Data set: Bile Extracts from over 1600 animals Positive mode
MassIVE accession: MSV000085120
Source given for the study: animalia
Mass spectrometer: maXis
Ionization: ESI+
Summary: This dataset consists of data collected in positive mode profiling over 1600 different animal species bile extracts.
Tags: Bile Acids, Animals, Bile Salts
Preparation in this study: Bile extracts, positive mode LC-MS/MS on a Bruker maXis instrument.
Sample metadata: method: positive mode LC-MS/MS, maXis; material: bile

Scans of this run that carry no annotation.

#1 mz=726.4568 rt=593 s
685.432 999
686.435 458
687.438 101

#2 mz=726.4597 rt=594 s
685.433 999
686.435 459
687.440 106

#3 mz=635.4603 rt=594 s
226.950 39
265.102 24
266.133 56
267.047 27
267.119 999
268.124 142
268.175 22
269.131 32
283.265 66
284.270 22
311.294 76
635.462 283

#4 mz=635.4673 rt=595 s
158.967 31
173.133 23
226.953 37
250.166 20
264.270 34
266.124 53
267.121 999
268.125 124
268.165 41
268.293 25
269.133 26
283.262 114
294.936 21
311.292 84
367.322 33
510.279 22
633.483 22
635.466 268

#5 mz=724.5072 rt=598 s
542.486 28
588.528 140
589.535 70
685.432 999
686.435 330
687.451 45

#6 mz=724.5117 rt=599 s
542.490 34
543.498 22
588.532 178
589.531 74
590.536 22
666.479 39
685.265 35
685.436 999
686.437 372
687.448 62
721.550 20

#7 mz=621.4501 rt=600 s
147.119 36
209.117 173
225.111 88
235.091 70
253.106 999
254.106 108
255.112 79
264.267 78
369.351 60
413.976 37
415.982 37
455.982 41
510.276 43
540.005 121
558.009 56
577.451 48
593.454 40
621.450 363

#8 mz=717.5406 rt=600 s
184.070 87
233.078 84
234.087 57
333.165 50
333.203 337
334.208 55
335.215 373
336.227 60
337.226 64
367.326 79
368.339 48
579.448 58
588.529 108
589.541 79
601.432 65
715.402 67
715.529 764
717.542 999

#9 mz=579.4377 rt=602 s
193.079 37
201.158 20
209.080 27
211.094 999
212.096 106
369.352 21
510.241 24
510.279 30
579.436 306

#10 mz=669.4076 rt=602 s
147.116 25
161.135 41
233.017 36
233.075 999
234.082 87
255.057 27
259.243 28
273.255 21
311.291 39
369.348 88
601.417 631
602.313 22
602.420 243
603.433 80

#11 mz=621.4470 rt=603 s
209.112 263
211.091 910
235.084 133
253.100 999
254.124 126
255.114 144
264.263 139
393.973 177
415.981 142
421.228 169
455.970 186
475.995 142
477.982 248
539.995 506
558.023 150
579.426 407
580.441 308
621.454 518

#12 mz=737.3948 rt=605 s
147.119 38
161.133 43
163.145 32
184.073 724
185.073 44
233.076 999
234.079 120
351.212 59
367.205 55
369.220 43
369.348 50
601.418 884
602.422 308
603.426 87
734.461 44
734.560 34
735.495 48
735.555 86

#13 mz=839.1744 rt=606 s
146.985 54
184.067 21
223.066 33
225.048 24
285.009 22
286.016 21
299.064 63
300.063 42
301.051 31
355.072 84
356.065 41
357.067 45
358.066 26
359.035 21
361.026 23
373.055 19
782.551 34
839.172 999

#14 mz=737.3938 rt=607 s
147.114 70
161.130 71
184.029 57
184.073 896
185.079 56
217.193 48
233.074 946
234.078 143
367.215 78
369.227 66
369.351 131
601.250 45
601.412 999
602.419 380
603.426 97
666.567 42
734.532 53
735.536 171

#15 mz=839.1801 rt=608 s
146.982 66
223.061 52
226.948 31
299.055 34
300.051 30
301.058 21
355.062 36
356.059 24
357.071 54
359.035 27
361.023 25
375.071 21
578.444 19
599.505 37
723.488 20
724.484 20
782.564 25
839.177 999

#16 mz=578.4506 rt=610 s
210.110 999
211.096 182
510.273 27
578.453 223

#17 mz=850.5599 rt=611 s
146.980 763
164.994 143
226.953 114
510.274 129
577.510 302
597.472 96
598.492 104
599.492 546
600.512 260
715.502 105
723.478 424
724.508 153
725.518 107
780.541 144
780.565 148
782.559 999
783.576 370
784.573 110

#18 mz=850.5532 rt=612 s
146.981 711
164.992 101
226.952 92
369.348 105
577.517 189
599.503 428
600.499 162
721.482 143
722.472 85
723.484 378
724.499 233
780.547 150
782.463 86
782.569 999
783.489 126
783.554 384
784.571 178
848.686 158

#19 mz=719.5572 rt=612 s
244.972 79
319.205 81
333.196 204
335.217 456
336.221 153
337.225 118
347.182 66
351.214 139
352.163 63
352.200 88
421.222 89
591.556 63
649.489 76
716.503 90
717.385 64
717.442 115
717.537 431
719.559 999

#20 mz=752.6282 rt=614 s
146.981 536
147.117 164
184.072 401
219.205 123
226.951 138
369.349 999
370.345 242
381.196 161
383.208 134
551.504 243
563.442 120
570.449 177
573.487 221
686.610 122
697.487 203
749.537 173
750.553 207
752.634 817

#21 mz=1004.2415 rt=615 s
158.967 23
216.924 36
226.955 76
299.064 37
355.071 52
357.059 39
359.009 34
359.038 34
361.027 35
371.097 24
372.101 43
373.092 24
374.078 24
421.230 64
447.122 23
601.410 23
782.571 28
1004.245 999

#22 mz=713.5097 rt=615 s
200.950 42
210.114 36
303.200 36
331.182 527
332.196 159
333.201 49
421.235 34
510.221 47
510.275 178
578.426 37
581.458 46
642.574 46
644.441 34
645.423 50
710.530 35
711.389 45
711.510 41
713.507 999

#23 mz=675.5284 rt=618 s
95.088 62
134.999 128
200.956 164
226.945 101
291.188 348
292.199 84
293.208 210
309.162 86
310.236 211
369.347 172
405.263 61
405.308 160
608.447 72
673.331 78
673.451 215
673.516 999
673.636 75
675.535 944

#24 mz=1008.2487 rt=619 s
158.962 76
216.923 100
218.919 43
226.952 241
352.891 33
421.233 44
808.576 31
1003.227 83
1004.025 66
1004.116 45
1004.243 669
1004.995 45
1005.244 999
1005.905 30
1006.035 32
1006.245 894
1006.732 33
1008.242 201

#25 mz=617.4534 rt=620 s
215.180 26
233.068 31
235.090 20
247.093 167
249.108 999
250.071 21
250.115 139
331.223 21
615.398 27
615.479 41
617.454 268

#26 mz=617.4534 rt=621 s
247.090 62
249.109 999
250.111 123
617.453 242

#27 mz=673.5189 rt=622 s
158.966 76
233.076 312
247.091 115
249.114 72
291.194 546
292.198 109
293.176 80
305.136 81
325.175 80
405.326 85
602.544 107
603.437 641
604.410 164
604.452 297
605.468 73
607.426 99
607.475 131
673.516 999

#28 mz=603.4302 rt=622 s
118.971 64
119.050 52
149.122 54
207.104 42
233.022 87
233.073 999
234.081 169
235.101 80
237.111 138
239.122 49
240.114 42
261.034 41
270.967 46
281.014 44
307.211 44
325.193 76
421.217 39

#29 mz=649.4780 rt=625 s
135.122 65
194.199 35
278.124 45
279.117 489
280.079 34
280.126 66
281.067 79
281.133 999
282.135 157
283.146 47
283.279 48
284.128 37
421.246 86
510.222 36
510.277 103
511.278 87
647.471 240
649.487 292

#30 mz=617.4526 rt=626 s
183.096 82
247.094 42
249.051 55
249.107 999
250.112 129
251.109 21
369.331 22
551.411 28
551.446 29
617.451 222
